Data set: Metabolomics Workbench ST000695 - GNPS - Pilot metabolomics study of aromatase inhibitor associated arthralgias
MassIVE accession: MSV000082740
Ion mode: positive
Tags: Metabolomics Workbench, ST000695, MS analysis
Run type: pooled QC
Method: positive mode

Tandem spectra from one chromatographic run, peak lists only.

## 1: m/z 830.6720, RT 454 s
mass, rel. int.
772.6162, 100
184.0729, 13

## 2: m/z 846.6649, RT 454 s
mass, rel. int.
788.6120, 100
846.6547, 24
184.0732, 11

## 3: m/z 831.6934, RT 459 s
mass, rel. int.
831.6912, 100
773.6444, 42
184.0744, 28

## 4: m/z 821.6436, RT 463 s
mass, rel. int.
821.6428, 100
762.5717, 17
638.5801, 10
763.5992, 6
184.0731, 2
761.4137, 1

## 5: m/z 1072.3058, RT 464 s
mass, rel. int.
1072.2977, 100
355.0701, 14
371.1019, 14
429.0858, 10
445.1196, 9
1037.2645, 6
503.1083, 5
281.0503, 3
341.0173, 3
415.0368, 2
1021.2396, 2
1037.3003, 1
519.1372, 1
299.0587, 1
577.1328, 1
223.0646, 1
221.0842, 1
297.0790, 1

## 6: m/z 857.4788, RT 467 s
mass, rel. int.
799.6636, 100
857.4805, 82
195.0358, 44
184.0732, 20
116.9675, 2

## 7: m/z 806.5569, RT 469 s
mass, rel. int.
806.5667, 100
184.0731, 13
748.6186, 13
747.4911, 4
750.5501, 2
665.5925, 2
623.5015, 1
386.2733, 1
802.6755, 1
387.2791, 1
746.5117, 1
601.5239, 1
389.3057, 1
799.6609, 1
421.3276, 1
390.2727, 1
776.5930, 1
777.0947, 1

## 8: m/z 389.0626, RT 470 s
mass, rel. int.
195.0359, 100
116.9680, 23
371.0544, 19
389.0675, 7
134.9783, 3

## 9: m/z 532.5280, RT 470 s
mass, rel. int.
532.5272, 100
151.0964, 36
89.0623, 7
333.3072, 6
515.3515, 4
319.2885, 3
515.4243, 2
133.0823, 2
195.0331, 2
133.0905, 1

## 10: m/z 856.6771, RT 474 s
mass, rel. int.
798.6316, 100
184.0729, 14
385.2660, 3
385.2787, 3
472.3556, 3
761.4871, 2

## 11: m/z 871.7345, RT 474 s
mass, rel. int.
813.6797, 100
184.0736, 16
871.7335, 15

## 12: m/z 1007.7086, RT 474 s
mass, rel. int.
813.6797, 100
1007.7070, 24
184.0735, 10

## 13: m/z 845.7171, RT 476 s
mass, rel. int.
787.6648, 100
184.0739, 18
845.7164, 17
787.5856, 2

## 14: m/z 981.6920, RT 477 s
mass, rel. int.
787.6657, 100
981.6895, 26
184.0737, 12
787.5935, 2

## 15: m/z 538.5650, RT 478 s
mass, rel. int.
538.5632, 100
59.0626, 31
521.5286, 11
195.0442, 5
59.0749, 5
521.5074, 5
480.2698, 4
241.2440, 4
521.3981, 3
282.2880, 3
281.0566, 3
464.4962, 3
521.4880, 2
520.5267, 2
481.7803, 2
125.0980, 2
339.1069, 2
282.2741, 1

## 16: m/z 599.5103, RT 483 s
mass, rel. int.
599.5120, 100
59.0630, 25
564.5110, 16
231.0949, 2
89.0617, 2
314.2803, 2

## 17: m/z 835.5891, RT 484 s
mass, rel. int.
776.5892, 100
652.5960, 51
832.9784, 3
835.5852, 3

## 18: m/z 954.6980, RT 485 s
mass, rel. int.
760.5796, 100
954.6997, 90
184.0728, 11
872.6434, 8
617.5161, 6
759.5612, 3
617.4896, 3
59.0631, 2
814.6865, 2

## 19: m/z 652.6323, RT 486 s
mass, rel. int.
652.6352, 100
59.0630, 12
355.2890, 8
379.2857, 7
575.5098, 7
603.5402, 6
435.3472, 4
634.6296, 4
617.5320, 4
617.5629, 3
634.6058, 3
339.2970, 3
339.2821, 3
576.5663, 3
519.4262, 2
264.2674, 2
594.5759, 2
491.3954, 1

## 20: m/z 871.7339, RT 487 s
mass, rel. int.
813.6818, 100
871.7270, 17
184.0730, 16
813.6070, 3

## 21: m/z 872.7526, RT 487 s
mass, rel. int.
814.6838, 100
813.5729, 15
184.0737, 14
813.6788, 5
689.5850, 3

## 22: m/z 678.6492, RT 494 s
mass, rel. int.
678.6460, 100
59.0634, 14
381.2969, 13
573.5015, 6
379.2852, 5
661.4254, 4
383.3113, 3
545.4715, 3
263.2383, 2
440.4039, 2
407.3411, 2
184.0766, 2
262.2574, 2
130.1206, 2
133.0903, 1
266.2511, 1
661.5434, 1
161.1269, 1

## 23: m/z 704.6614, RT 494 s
mass, rel. int.
704.6595, 100
184.0750, 12
59.0624, 9
370.3502, 3
628.6246, 3
369.3511, 3
628.5833, 1
185.0795, 1
59.0911, 1

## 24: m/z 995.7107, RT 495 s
mass, rel. int.
801.6801, 100
995.7103, 23
184.0736, 10

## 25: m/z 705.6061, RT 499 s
mass, rel. int.
705.6031, 100
59.0629, 14
184.0721, 8
647.6011, 3
688.5452, 3
407.3102, 2
195.0449, 2
185.0733, 2
600.5203, 2
629.6279, 2
670.5888, 2
645.0286, 2
652.4642, 1
60.0645, 1
408.3074, 1
408.3219, 1
314.1794, 1
600.4865, 1

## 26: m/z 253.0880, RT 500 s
mass, rel. int.
195.0372, 100
116.9687, 59
59.0640, 37
253.0912, 9
134.9793, 4

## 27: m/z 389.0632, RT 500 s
mass, rel. int.
195.0365, 100
116.9686, 25
371.0538, 23
389.0647, 6
134.9792, 4

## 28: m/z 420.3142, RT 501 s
mass, rel. int.
420.3151, 100
329.1620, 49
325.0373, 46
185.0788, 41
355.0900, 39
403.2427, 30
129.0169, 28
385.3352, 25
367.3372, 23
259.1555, 18
139.0042, 18
217.0289, 16
411.3043, 16
149.0257, 14
297.0122, 12
309.0292, 11
162.9468, 11
171.1349, 10

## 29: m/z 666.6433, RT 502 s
mass, rel. int.
666.6394, 100
631.5608, 22
648.6223, 13
311.2950, 7
59.0636, 5
369.3329, 4
337.2739, 3
630.6137, 2
649.5737, 2
649.3091, 1
264.2663, 1
367.3271, 1
282.2864, 1
590.6017, 1
318.3022, 1
368.3187, 1
649.4188, 1
339.2994, 1

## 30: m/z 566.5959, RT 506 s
mass, rel. int.
566.6022, 100
59.0630, 35
550.6266, 27
372.0593, 13
550.6071, 8
550.6476, 6
549.5358, 4
208.2015, 3
195.0347, 3
503.5041, 1

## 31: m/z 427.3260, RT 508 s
mass, rel. int.
427.3266, 100
418.3242, 41
162.9443, 18
222.0130, 5
240.0271, 4
184.0781, 4
102.0678, 4
295.2219, 3
165.0869, 3
86.0967, 3
233.1419, 3
222.0294, 3
324.3286, 2
264.2698, 2
232.9835, 2
232.9971, 1

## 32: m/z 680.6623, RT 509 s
mass, rel. int.
680.6633, 100
663.4486, 15
59.0630, 12
607.3867, 6
551.3289, 4
604.6031, 3
495.2625, 3
383.3163, 2
491.4064, 2
381.2995, 2
463.3774, 1
662.6481, 1
519.4371, 1
622.6040, 1
439.2029, 1
264.2707, 1
369.3608, 1
678.4493, 1

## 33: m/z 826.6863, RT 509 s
mass, rel. int.
815.6943, 100
184.0734, 40
778.6066, 27
654.6187, 10
768.5779, 3
577.5159, 3
493.3898, 3
816.6959, 3
797.6915, 3

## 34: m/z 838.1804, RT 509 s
mass, rel. int.
778.6046, 100
654.6147, 69
779.6119, 28
655.6148, 12
838.1781, 10
614.6223, 5
644.5963, 3
632.6317, 2

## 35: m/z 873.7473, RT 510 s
mass, rel. int.
815.6962, 100
873.7384, 17
184.0731, 14

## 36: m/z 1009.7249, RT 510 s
mass, rel. int.
815.6963, 100
1009.7217, 24
184.0735, 12

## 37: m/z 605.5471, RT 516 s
mass, rel. int.
605.5465, 100
264.2668, 5
236.2355, 4
587.5943, 4
237.2410, 4
217.0190, 4
411.0365, 3
265.2749, 3
250.2552, 2
603.6213, 1
588.4097, 1
283.2679, 1
265.2479, 1
251.2544, 1
247.2460, 1
411.0586, 1
399.2478, 1
95.0861, 1

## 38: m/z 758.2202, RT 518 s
mass, rel. int.
758.2181, 100
281.0505, 14
503.1065, 11
429.0847, 8
341.0187, 6
415.0334, 5
355.0679, 4
184.0731, 4
221.0852, 3
299.0605, 2
295.1039, 1
147.0658, 1
326.9642, 1
266.9940, 1
359.0281, 1
207.0332, 1
369.1219, 1
475.0036, 1

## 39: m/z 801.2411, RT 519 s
mass, rel. int.
801.2429, 100
184.0731, 27
59.0628, 8
195.0340, 4
219.1724, 3
411.0453, 2
607.0800, 1
799.1205, 1
196.0346, 1
783.6763, 1
217.0157, 1
784.5358, 1
412.0302, 1
125.0013, 1
60.0635, 1

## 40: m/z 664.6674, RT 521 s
mass, rel. int.
664.6722, 100
646.6409, 26
59.0632, 12
279.2897, 7
629.5560, 6
628.6190, 5
278.2856, 5
647.6626, 5
280.2943, 4
369.3656, 4
647.5380, 4
646.6100, 4
608.3973, 4
616.6397, 3
647.6791, 3
647.5573, 3
297.3011, 2
646.5604, 2

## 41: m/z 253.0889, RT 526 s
mass, rel. int.
195.0361, 100
116.9680, 73
59.0632, 40
253.0887, 13
134.9792, 6
114.9512, 3

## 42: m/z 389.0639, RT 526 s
mass, rel. int.
195.0359, 100
116.9683, 24
371.0539, 20
389.0637, 8
134.9794, 3
152.9891, 2

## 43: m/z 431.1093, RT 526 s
mass, rel. int.
237.0825, 100
195.0352, 58
431.1086, 12
116.9686, 10
152.9924, 4
134.9808, 3
237.1075, 2

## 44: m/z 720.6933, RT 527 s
mass, rel. int.
720.6938, 100
369.3508, 67
579.5296, 34
703.5627, 17
335.2254, 12
59.0652, 7
184.0775, 6
317.2068, 5
662.6368, 4
299.2086, 4
147.1178, 4
233.2356, 3
703.5931, 3
175.1501, 3
371.3588, 3
113.0975, 2
579.4981, 2
718.2846, 2

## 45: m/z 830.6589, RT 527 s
mass, rel. int.
184.0726, 100
195.0356, 62
185.0750, 12
812.6941, 6

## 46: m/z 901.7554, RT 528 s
mass, rel. int.
901.7467, 100
842.6073, 27
718.6277, 5
707.3568, 4
866.6682, 2
195.0314, 2
59.0628, 2
718.5854, 2
841.6119, 2
573.5030, 1
184.0693, 1
898.7711, 1
898.8387, 1
842.6710, 1

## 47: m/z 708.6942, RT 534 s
mass, rel. int.
708.6930, 100
491.4071, 13
411.3456, 13
519.4383, 11
59.0633, 11
632.6307, 3
547.4709, 3
463.3772, 3
437.3594, 2
409.3296, 2
575.5002, 1
667.2365, 1
465.3882, 1
690.6752, 1
650.6446, 1
521.4598, 1
493.4249, 1
264.2663, 1

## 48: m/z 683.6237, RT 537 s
mass, rel. int.
578.5196, 100
384.3194, 88
410.3329, 79
386.3511, 78
409.3291, 73
383.3147, 68
59.0633, 55
385.3463, 49
665.6551, 38
438.3556, 30
550.4909, 28
466.3912, 28
437.3604, 23
620.6406, 23
638.6465, 16
381.2949, 16
666.4517, 13
577.5169, 12

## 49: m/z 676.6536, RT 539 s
mass, rel. int.
658.6465, 100
676.6500, 84
292.2988, 18
264.2685, 15
640.6373, 12
616.1725, 3
282.2756, 3
290.2819, 3
628.6243, 3
310.3122, 3
280.2999, 2
252.2712, 2
656.5236, 2

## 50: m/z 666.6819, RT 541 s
mass, rel. int.
666.6754, 100
648.6485, 24
59.0635, 7
607.5673, 5
280.2734, 5
311.2952, 4
631.5521, 4
369.3398, 3
631.5944, 3
608.6324, 3
278.2791, 2
298.3122, 2
649.5683, 2
607.5485, 2
575.5199, 2
266.2809, 2
630.6460, 1
264.2678, 1

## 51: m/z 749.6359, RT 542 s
mass, rel. int.
749.6316, 100
632.6287, 82
650.6486, 26
264.2686, 20
59.0627, 9
614.6222, 9
282.2824, 4
433.3572, 3
195.0355, 2

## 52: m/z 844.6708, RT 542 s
mass, rel. int.
844.6793, 100
195.0355, 53
786.5929, 13
184.0723, 9
632.6329, 3
116.9674, 2
827.7115, 2

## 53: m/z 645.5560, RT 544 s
mass, rel. int.
369.3515, 100
645.5532, 56
367.3356, 10
277.2137, 5
610.5658, 5
243.2100, 4
161.1302, 4
135.1147, 3
259.2432, 3
287.2665, 3
253.0905, 3
133.0995, 2
195.0385, 2

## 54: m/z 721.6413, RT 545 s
mass, rel. int.
59.0630, 100
370.3571, 39
369.3516, 30
658.6298, 22
686.6094, 21
580.5365, 20
634.6442, 19
658.6557, 14
719.2723, 9
397.2589, 7
616.6306, 7
704.5864, 6
161.1272, 5
338.2837, 5
430.3761, 4

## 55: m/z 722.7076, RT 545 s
mass, rel. int.
722.7096, 100
59.0633, 14
646.6451, 4
369.3544, 3
705.4967, 3
704.6833, 2
425.3638, 1
278.2820, 1
720.3755, 1
659.6530, 1
113.0970, 1
704.7213, 1
705.5663, 1
607.5735, 1
664.6512, 1
519.4399, 1
705.6082, 1
463.3490, 1

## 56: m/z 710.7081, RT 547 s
mass, rel. int.
710.7086, 100
59.0631, 11
647.6508, 10
665.6631, 3
652.6551, 3
278.2860, 1
279.2873, 1
341.2039, 1
634.6398, 1
708.4332, 1
675.6109, 1
675.4365, 1
342.2114, 1
692.6266, 1
551.4959, 1
264.2699, 1

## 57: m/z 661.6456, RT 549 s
mass, rel. int.
626.6092, 100
661.6490, 18
346.3343, 9
360.3517, 8
293.2094, 3
644.6238, 3
644.5949, 2

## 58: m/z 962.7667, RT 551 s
mass, rel. int.
962.7704, 100
927.7382, 60
601.5182, 45
625.5129, 14
904.7064, 8
599.4998, 6
645.4883, 5
623.5051, 5
647.5018, 5
768.5807, 3
309.2200, 3
339.2905, 3
944.7649, 2
627.5345, 2
902.6389, 2
621.4882, 1
285.2193, 1
665.5177, 1

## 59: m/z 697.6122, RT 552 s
mass, rel. int.
370.3542, 100
652.6432, 99
369.3454, 72
652.6636, 65
371.3547, 52
382.3191, 43
582.5370, 42
634.6624, 41
438.3743, 36
582.5615, 34
679.6586, 31
441.4068, 27
634.6451, 27
297.2866, 26
550.5013, 26
266.2785, 25
381.3176, 23
680.6146, 23

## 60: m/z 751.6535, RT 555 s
mass, rel. int.
751.6485, 100
59.0628, 13
710.3842, 7
711.5699, 4
383.1637, 4
365.1501, 4
749.2476, 2
734.5402, 2
733.6168, 1
710.3538, 1

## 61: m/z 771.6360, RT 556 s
mass, rel. int.
771.6263, 100
711.5607, 11
59.0635, 7
640.6360, 6
184.0732, 5
689.5703, 5
352.2222, 5
431.2780, 5
706.4666, 3
114.0912, 2
754.5688, 2
195.0358, 1
709.5610, 1
640.6185, 1

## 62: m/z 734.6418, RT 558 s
mass, rel. int.
734.6384, 100
369.3492, 27
551.4996, 11
641.6320, 10
184.0727, 5
461.3594, 5
716.6196, 5
609.2534, 3
575.4966, 3
699.6134, 3
699.3776, 2
671.5790, 2
361.3560, 1
437.3546, 1
549.4780, 1
257.2234, 1
370.3421, 1
640.6206, 1

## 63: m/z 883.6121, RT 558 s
mass, rel. int.
195.0359, 100
883.6113, 83
574.4865, 11
866.6952, 9
572.4749, 8
184.0744, 7
573.4865, 7
571.4728, 5
600.5096, 5
865.6109, 5
116.9683, 4
779.5796, 4
848.6910, 4
689.5853, 4
689.5518, 3

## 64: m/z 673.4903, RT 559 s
mass, rel. int.
638.6146, 100
370.3576, 29
369.3524, 27
371.3583, 25
358.3408, 15
479.3207, 4
147.1169, 4
135.1184, 3
195.0385, 3
304.2289, 2

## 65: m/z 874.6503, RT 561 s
mass, rel. int.
874.6478, 100
680.6174, 79
217.0177, 35
857.7321, 10
195.0371, 4
601.5127, 2
575.4614, 2
184.0735, 2
563.5027, 2

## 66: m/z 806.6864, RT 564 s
mass, rel. int.
806.6816, 100
575.5014, 30
495.4382, 30
577.5139, 23
184.0726, 19
789.6581, 11
702.6002, 10
523.4679, 6
603.5325, 6
549.4880, 6
547.4675, 5
623.4954, 4
771.6444, 4
533.4164, 3
521.4528, 2
343.2584, 2
788.7474, 2
747.4875, 2

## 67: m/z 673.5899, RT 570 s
mass, rel. int.
369.3505, 100
673.5919, 83
367.3321, 10
305.2475, 10
161.1332, 5
147.1181, 4
243.2067, 3
638.6039, 3
189.1595, 3
479.3252, 3
370.3559, 3
385.3214, 3
135.1196, 2

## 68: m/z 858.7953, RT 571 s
mass, rel. int.
547.4694, 100
549.4843, 66
575.5007, 30
841.6853, 28
195.0360, 21
599.5009, 10
573.4849, 7
601.5157, 6
823.6827, 4
184.0735, 3
561.4543, 3
313.2739, 3
545.4605, 3
196.0390, 3
585.4594, 3
793.5516, 2
571.4731, 2
543.4411, 2

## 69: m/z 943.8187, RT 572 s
mass, rel. int.
908.7674, 100
626.5160, 9
604.5379, 6
578.5203, 6
625.5175, 5
652.5322, 3
605.5382, 3
890.7604, 3
603.5314, 3
606.5493, 3
577.5187, 3
624.5009, 2

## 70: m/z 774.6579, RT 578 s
mass, rel. int.
774.6505, 100
551.4998, 53
501.3904, 25
184.0727, 5
161.1312, 3
575.5032, 3
756.5461, 2
491.4075, 2
547.4690, 2
467.4100, 2
757.6924, 1
465.3833, 1
757.7339, 1

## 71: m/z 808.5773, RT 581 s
mass, rel. int.
808.5771, 100
577.5153, 18
184.0738, 6
625.5131, 3
749.5135, 2
749.4889, 2
549.4897, 1
773.6406, 1
791.7552, 1
535.4352, 1
521.4589, 1
791.6660, 1
757.5854, 1
579.5226, 1
791.6232, 1
551.4876, 1
603.5264, 1
146.9815, 1

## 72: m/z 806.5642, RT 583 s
mass, rel. int.
806.5605, 100
184.0724, 11
59.0634, 4
623.4966, 3
771.6527, 2
747.4938, 2
746.4927, 2
789.7903, 1
743.4601, 1
523.5180, 1
507.4415, 1
721.4827, 1
577.5129, 1
803.9778, 1
509.4345, 1
601.5269, 1
601.5408, 1
789.6425, 1

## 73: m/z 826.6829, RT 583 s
mass, rel. int.
826.6816, 100
603.5320, 34
527.4080, 14
821.6580, 8
525.3975, 3
529.4231, 3
184.0734, 2
791.6688, 2
542.4932, 2
809.6962, 2
161.1347, 1
768.5902, 1
577.5327, 1
537.4799, 1
527.4448, 1
553.4141, 1

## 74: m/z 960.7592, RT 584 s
mass, rel. int.
960.7673, 100
649.5153, 34
943.7325, 9
943.7844, 6
921.7318, 5
625.5151, 5
615.4831, 4
943.5851, 4
601.5111, 3
921.6712, 3
59.0632, 3
647.4905, 2
921.7073, 2
943.6576, 1
902.7564, 1
925.7603, 1
925.7979, 1
902.7076, 1
